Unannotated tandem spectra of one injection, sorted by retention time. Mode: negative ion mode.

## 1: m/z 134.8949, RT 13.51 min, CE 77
| m/z | rel. int. |
|---|---|
| 134.895 | 100 |
| 99.926 | 15 |

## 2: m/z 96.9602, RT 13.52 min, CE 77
| m/z | rel. int. |
|---|---|
| 96.960 | 100 |
| 79.958 | 21 |
| 78.959 | 14 |
| 76.970 | 1 |

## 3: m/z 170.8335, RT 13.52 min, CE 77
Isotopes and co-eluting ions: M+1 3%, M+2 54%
| m/z | rel. int. |
|---|---|
| 170.834 | 100 |
| 62.363 | 13 |
| 88.561 | 12 |
| 61.384 | 10 |

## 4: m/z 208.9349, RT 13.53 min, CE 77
| m/z | rel. int. |
|---|---|
| 58.660 | 100 |
| 89.472 | 97 |
| 52.255 | 84 |
| 71.014 | 84 |
| 91.946 | 79 |
| 68.264 | 77 |

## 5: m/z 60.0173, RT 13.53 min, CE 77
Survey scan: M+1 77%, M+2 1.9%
| m/z | rel. int. |
|---|---|
| 60.017 | 100 |

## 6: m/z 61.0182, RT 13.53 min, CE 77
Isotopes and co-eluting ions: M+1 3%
| m/z | rel. int. |
|---|---|
| 61.018 | 100 |

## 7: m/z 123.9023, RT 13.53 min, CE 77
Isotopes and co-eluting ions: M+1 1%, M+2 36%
| m/z | rel. int. |
|---|---|
| 123.902 | 100 |
| 121.114 | 1 |
| 94.030 | 1 |
| 86.099 | 1 |

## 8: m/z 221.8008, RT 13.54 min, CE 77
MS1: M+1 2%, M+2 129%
| m/z | rel. int. |
|---|---|
| 123.902 | 100 |
| 221.801 | 11 |
| 55.714 | 3 |
| 92.866 | 3 |
| 49.872 | 3 |

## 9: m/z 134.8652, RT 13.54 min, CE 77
| m/z | rel. int. |
|---|---|
| 134.866 | 100 |
| 99.926 | 17 |
| 89.888 | 1 |

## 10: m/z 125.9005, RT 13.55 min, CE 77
| m/z | rel. int. |
|---|---|
| 125.900 | 100 |
| 88.787 | 1 |
| 58.714 | 1 |
| 40.310 | 1 |
| 108.214 | 1 |
| 42.690 | 1 |

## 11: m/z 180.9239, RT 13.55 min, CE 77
| m/z | rel. int. |
|---|---|
| 83.025 | 100 |
| 81.303 | 12 |
| 59.838 | 11 |

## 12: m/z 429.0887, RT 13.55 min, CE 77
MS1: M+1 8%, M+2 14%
| m/z | rel. int. |
|---|---|
| 143.047 | 100 |
| 128.036 | 69 |
| 64.704 | 50 |
| 95.580 | 50 |

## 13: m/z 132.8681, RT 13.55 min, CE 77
| m/z | rel. int. |
|---|---|
| 132.868 | 100 |
| 115.004 | 4 |
| 71.014 | 1 |
| 52.056 | 1 |

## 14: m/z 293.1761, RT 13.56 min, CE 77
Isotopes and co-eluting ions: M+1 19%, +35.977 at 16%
| m/z | rel. int. |
|---|---|
| 221.155 | 100 |
| 236.106 | 64 |
| 220.147 | 56 |
| 293.179 | 12 |
| 71.014 | 8 |
| 192.115 | 7 |
| 58.058 | 6 |

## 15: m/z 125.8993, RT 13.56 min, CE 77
| m/z | rel. int. |
|---|---|
| 125.900 | 100 |
| 41.145 | 2 |
| 55.620 | 1 |
| 62.384 | 1 |

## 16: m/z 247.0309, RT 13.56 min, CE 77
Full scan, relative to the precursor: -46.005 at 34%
| m/z | rel. int. |
|---|---|
| 77.011 | 100 |
| 124.020 | 84 |
| 64.953 | 51 |

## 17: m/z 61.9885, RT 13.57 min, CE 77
| m/z | rel. int. |
|---|---|
| 61.989 | 100 |
| 45.994 | 9 |

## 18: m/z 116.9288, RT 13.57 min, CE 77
| m/z | rel. int. |
|---|---|
| 116.929 | 100 |
| 99.926 | 34 |
| 73.030 | 5 |

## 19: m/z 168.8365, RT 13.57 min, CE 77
| m/z | rel. int. |
|---|---|
| 168.837 | 100 |
| 164.454 | 18 |
| 48.197 | 15 |
| 66.675 | 15 |
| 60.663 | 14 |

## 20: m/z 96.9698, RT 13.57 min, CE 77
| m/z | rel. int. |
|---|---|
| 78.959 | 100 |
| 79.958 | 72 |
| 76.970 | 4 |
| 66.001 | 4 |
| 78.980 | 4 |

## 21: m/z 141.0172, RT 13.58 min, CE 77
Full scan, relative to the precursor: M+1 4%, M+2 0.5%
| m/z | rel. int. |
|---|---|
| 59.014 | 100 |
| 141.019 | 1 |

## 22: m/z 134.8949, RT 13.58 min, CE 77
| m/z | rel. int. |
|---|---|
| 134.895 | 100 |
| 99.926 | 12 |

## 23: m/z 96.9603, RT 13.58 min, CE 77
| m/z | rel. int. |
|---|---|
| 96.960 | 100 |
| 78.959 | 30 |
| 79.958 | 20 |
| 65.894 | 1 |

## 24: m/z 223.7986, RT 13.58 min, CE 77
| m/z | rel. int. |
|---|---|
| 125.900 | 100 |
| 123.902 | 98 |
| 223.798 | 27 |
| 180.152 | 3 |

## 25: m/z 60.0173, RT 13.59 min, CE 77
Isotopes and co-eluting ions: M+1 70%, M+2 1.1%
| m/z | rel. int. |
|---|---|
| 60.017 | 100 |

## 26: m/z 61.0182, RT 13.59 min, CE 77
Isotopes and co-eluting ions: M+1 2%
| m/z | rel. int. |
|---|---|
| 61.018 | 100 |

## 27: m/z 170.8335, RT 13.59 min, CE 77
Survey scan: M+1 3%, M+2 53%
| m/z | rel. int. |
|---|---|
| 170.833 | 100 |
| 57.471 | 13 |
| 66.978 | 11 |
| 65.513 | 11 |

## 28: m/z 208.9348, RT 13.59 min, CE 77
| m/z | rel. int. |
|---|---|
| 68.932 | 100 |
| 144.342 | 94 |
| 86.175 | 90 |
| 104.893 | 85 |
| 63.354 | 84 |

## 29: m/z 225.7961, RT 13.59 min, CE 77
| m/z | rel. int. |
|---|---|
| 125.900 | 100 |
| 123.903 | 22 |
| 225.796 | 19 |
| 127.898 | 19 |
| 209.259 | 5 |

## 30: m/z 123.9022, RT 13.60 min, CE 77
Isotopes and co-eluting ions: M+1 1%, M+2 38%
| m/z | rel. int. |
|---|---|
| 123.902 | 100 |
| 94.030 | 1 |
| 82.041 | 1 |
| 55.053 | 1 |

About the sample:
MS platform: Thermo Orbitrap Exploris 240
Run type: pooled QC
Run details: material: Bacterial cells
Project: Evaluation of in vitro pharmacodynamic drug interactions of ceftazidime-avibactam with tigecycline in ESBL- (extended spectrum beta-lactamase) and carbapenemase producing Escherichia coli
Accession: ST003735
